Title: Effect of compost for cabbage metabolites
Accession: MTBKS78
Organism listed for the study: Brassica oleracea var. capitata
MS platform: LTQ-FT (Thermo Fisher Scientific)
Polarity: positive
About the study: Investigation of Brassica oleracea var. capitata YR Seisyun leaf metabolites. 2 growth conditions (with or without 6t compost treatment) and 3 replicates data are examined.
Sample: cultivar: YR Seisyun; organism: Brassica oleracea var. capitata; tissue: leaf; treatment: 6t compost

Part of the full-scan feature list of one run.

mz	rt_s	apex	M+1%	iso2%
559.864	1643	7.1e3	-	-
380.038	1645	1.3e4	-	-
737.228	1647	2.7e4	-	-
249.206	1647	1.5e4	-	-
843.454	1647	1.2e4	-	-
309.997	1649	1.3e4	-	-
810.436	1651	2.1e4	-	-
811.901	1651	1.2e4	-	-
189.018	1651	1.1e4	-	-
117.590	1651	1.1e4	-	-
391.284	1651	1.0e4	-	-
1119.765	1651	8.2e3	-	-
224.185	1654	1.8e4	-	-
308.000	1654	1.4e4	-	-
142.097	1654	1.2e4	-	-
1102.623	1654	1.1e4	-	-
1133.741	1654	9.8e3	-	-
381.035	1662	2.7e4	-	-
188.019	1662	1.9e4	-	-
189.016	1664	1.6e4	-	-
379.043	1664	9.7e3	-	-
379.029	1669	1.2e4	-	-
249.206	1671	1.6e4	-	-
382.029	1675	2.3e4	-	-
224.185	1675	1.3e4	-	-
309.997	1675	1.0e4	-	-
223.529	1677	9.9e3	-	-
142.097	1680	1.1e4	-	-
559.363	1680	1.1e4	-	-
241.074	1680	1.0e4	-	-
223.526	1680	9.8e3	-	-
551.351	1682	2.6e4	-	-
811.376	1682	2.2e4	-	-
612.289	1682	1.2e4	-	-
834.407	1682	9.9e3	-	-
1120.645	1682	8.0e3	-	-
266.232	1684	4.8e4	-	-
224.185	1684	1.7e4	-	-
309.997	1684	1.1e4	-	-
610.273	1686	2.0e4	-	-
